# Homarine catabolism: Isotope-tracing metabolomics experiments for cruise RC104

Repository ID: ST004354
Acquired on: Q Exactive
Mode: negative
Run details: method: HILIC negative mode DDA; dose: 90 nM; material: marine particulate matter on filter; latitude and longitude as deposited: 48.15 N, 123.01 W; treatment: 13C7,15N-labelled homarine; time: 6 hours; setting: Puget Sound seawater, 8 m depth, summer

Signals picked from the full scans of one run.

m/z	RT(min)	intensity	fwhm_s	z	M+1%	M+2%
643.7969	24.59	2.6e5	12	-	-	-
547.8279	24.59	2.1e5	25	-	-	-
844.7212	24.59	1.9e5	18	-	-	-
685.7887	24.59	1.7e5	18	-	-	-
217.0725	24.59	1.5e5	28	-	-	-
171.0402	24.59	1.5e5	7	-	-	-
546.8500	24.59	1.4e5	35	-	-	-
315.4012	24.59	1.4e5	24	-	-	-
87.0438	24.59	1.2e5	16	-	-	-
864.7175	24.59	1.2e5	26	-	-	-
590.8143	24.60	6.2e5	46	-	-	-
802.7429	24.60	2.8e5	13	-	-	-
613.2977	24.60	2.8e5	33	-	-	-
580.8115	24.60	1.3e5	7	-	-	-
65.9972	24.62	1.6e6	13	-	-	-
685.7738	24.62	7.5e5	33	-	-	-
772.2445	24.62	1.5e5	13	-	-	-
632.8060	24.62	1.5e5	40	-	-	-
454.3516	24.62	1.5e5	28	-	-	-
261.9175	24.62	1.2e5	25	-	-	-
122.0348	24.63	3.3e6	31	-	-	-
113.0344	24.63	1.5e6	54	-	-	-
93.0081	24.63	1.3e6	67	-	-	-
123.0187	24.63	8.4e5	15	-	-	-
515.8501	24.63	2.1e5	19	-	-	-
866.7143	24.63	1.5e5	13	-	-	-
151.0138	24.63	1.4e5	6	-	-	-
139.9930	24.63	1.2e5	29	-	-	-
137.0345	24.65	1.3e6	45	-	-	-
719.2620	24.65	2.4e5	25	-	-	-
118.0034	24.65	1.6e5	14	-	-	-
106.0159	24.65	1.6e5	25	-	-	-
195.0516	24.65	1.4e5	28	-	-	-
455.8475	24.65	1.3e5	28	-	-	-
92.0128	24.65	1.2e5	4	-	-	-
271.9376	24.67	1.9e5	36	-	-	-
269.9583	24.67	1.5e5	43	-	-	-
410.3676	24.67	1.3e5	13	-	-	-
348.3872	24.68	1.0e6	43	2	45	-
825.7282	24.68	3.3e5	40	-	-	-
297.9143	24.68	1.9e5	26	-	-	-
395.3714	24.68	1.3e5	16	-	-	-
314.8998	24.69	1.4e6	44	-	-	-
654.7876	24.69	5.9e5	26	-	-	-
568.8321	24.69	4.4e5	42	-	-	-
61.1150	24.69	4.1e5	5	-	-	-
295.4050	24.69	3.9e5	45	-	-	-
719.7636	24.69	2.6e5	24	-	-	-
610.8235	24.69	2.2e5	17	-	-	-
213.0737	24.69	1.6e5	8	-	-	-
376.9065	24.69	1.2e5	32	-	-	-
674.7788	24.69	1.2e5	8	-	-	-
322.3932	24.69	1.2e5	15	-	-	-
367.8817	24.71	9.0e6	44	1	6	-
579.8101	24.71	9.1e5	35	-	-	-
632.7923	24.71	8.8e5	35	-	-	-
270.9286	24.71	2.1e5	47	-	-	-
716.7883	24.71	1.5e5	21	-	-	-
203.9860	24.71	1.3e5	7	-	-	-
665.7786	24.72	1.4e6	34	-	-	-
771.7424	24.72	5.9e5	27	-	-	-
537.8318	24.72	2.8e5	29	-	-	-
754.0819	24.72	2.0e5	19	-	-	-
183.9831	24.72	1.9e5	30	-	-	-
732.0924	24.72	1.5e5	21	-	-	-
145.9777	24.73	2.4e5	45	-	-	-
359.8912	24.73	2.1e5	38	-	-	-
686.2765	24.75	2.3e5	5	-	-	-
508.8360	24.75	2.2e5	30	-	-	-
652.7891	24.76	5.6e5	45	-	-	-
707.7680	24.76	2.1e5	31	-	-	-
749.7600	24.76	1.7e5	28	-	-	-
381.8792	24.76	1.6e5	22	-	-	-
813.7315	24.76	1.6e5	10	-	-	-
580.3120	24.77	2.0e5	24	2	55	-
342.3893	24.77	2.0e5	28	-	-	-
198.0513	24.77	1.2e5	18	-	-	-
557.8413	24.78	1.4e5	16	-	-	-
161.9751	24.80	2.0e5	26	-	-	-
495.8418	24.80	1.3e5	7	-	-	-
61.0007	24.81	4.4e5	24	-	-	-
450.8410	24.81	1.3e5	12	-	-	-
337.3894	24.88	1.4e5	18	-	-	-
61.0166	24.91	2.0e5	7	-	-	-
